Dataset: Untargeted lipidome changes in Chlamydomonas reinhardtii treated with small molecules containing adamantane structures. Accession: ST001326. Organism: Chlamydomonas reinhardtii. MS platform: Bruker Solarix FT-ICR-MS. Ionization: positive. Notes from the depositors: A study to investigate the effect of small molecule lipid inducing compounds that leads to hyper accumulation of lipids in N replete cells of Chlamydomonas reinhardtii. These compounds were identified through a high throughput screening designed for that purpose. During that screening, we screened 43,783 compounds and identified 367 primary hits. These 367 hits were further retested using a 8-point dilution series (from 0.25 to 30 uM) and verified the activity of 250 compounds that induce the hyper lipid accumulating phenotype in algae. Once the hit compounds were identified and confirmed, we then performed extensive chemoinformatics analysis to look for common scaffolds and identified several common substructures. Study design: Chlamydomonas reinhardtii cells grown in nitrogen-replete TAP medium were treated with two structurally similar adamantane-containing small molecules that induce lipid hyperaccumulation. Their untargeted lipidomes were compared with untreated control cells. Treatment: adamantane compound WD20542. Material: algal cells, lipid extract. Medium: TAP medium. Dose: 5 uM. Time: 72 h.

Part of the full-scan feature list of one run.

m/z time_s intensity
190.642 1265 3.4e6
376.735 1265 2.9e6
1509.334 1265 2.8e6
152.500 1265 2.6e6
254.833 1265 2.5e6
376.973 1265 2.4e6
645.565 1265 2.2e6
1125.685 1265 2.1e6
376.985 1265 2.0e6
152.704 1265 1.9e6
152.498 1265 1.8e6
254.514 1266 3.1e6
1505.996 1266 2.7e6
763.693 1266 2.3e6
584.417 1266 7.3e6
2250.357 1266 4.2e6
831.567 1266 2.5e6
763.902 1266 2.1e6
1932.287 1267 5.0e6
754.929 1267 2.7e6
754.995 1267 2.4e6
803.339 1267 2.3e6
152.507 1268 4.0e6
254.195 1268 3.9e6
502.352 1268 3.1e6
645.518 1268 2.3e6
401.751 1268 2.3e6
805.458 1268 1.9e6
502.323 1268 4.2e6
152.500 1268 2.5e6
502.712 1268 2.2e6
830.483 1269 6.0e6
190.882 1269 2.7e6
381.706 1269 1.9e6
1936.462 1270 5.6e6
382.731 1270 2.0e6
753.549 1270 5.4e6
830.534 1270 5.4e6
762.721 1270 3.9e6
754.204 1271 2.1e6
502.395 1271 2.0e6
948.600 1272 1.9e6
381.221 1272 6.7e6
381.209 1272 6.3e6
381.773 1272 3.1e6
799.552 1272 2.5e6
645.959 1272 2.0e6
254.168 1273 7.7e6
645.936 1273 2.1e6
950.613 1274 3.3e6
1510.705 1274 2.7e6
767.387 1274 4.9e6
1511.434 1274 2.6e6
1511.644 1274 2.6e6
1509.355 1274 1.8e6
767.430 1276 5.7e6
680.406 1276 4.2e6
767.338 1276 3.5e6
584.402 1276 1.9e6
716.550 1276 1.8e6
767.453 1276 4.5e6
767.411 1277 5.2e6
1671.790 1277 3.0e6
780.472 1277 2.0e6
680.450 1278 6.1e6
706.507 1278 2.9e6
1923.995 1278 2.8e6
796.479 1278 2.3e6
780.526 1279 7.2e6
782.539 1279 4.2e6
1944.868 1279 2.9e6
463.272 1280 1.8e6
463.246 1281 4.2e6
796.522 1281 3.1e6
706.463 1281 2.2e6
952.396 1282 4.0e6
706.485 1282 2.3e6
780.426 1282 1.8e6
952.569 1283 6.4e6
1672.793 1283 2.4e6
781.527 1284 6.4e6
952.466 1284 3.9e6
1672.983 1284 3.8e6
926.457 1284 5.8e6
769.427 1284 4.5e6
798.446 1285 5.1e6
764.363 1285 2.7e6
798.492 1286 7.9e6
798.565 1286 7.5e6
799.541 1286 5.4e6
1923.999 1286 3.0e6
1944.878 1286 2.8e6
766.477 1286 7.0e6
1510.707 1286 5.4e6
764.345 1286 5.1e6
1512.522 1286 4.2e6
585.440 1286 3.5e6
1515.904 1286 3.2e6
1674.805 1286 1.8e6
585.409 1287 4.3e6
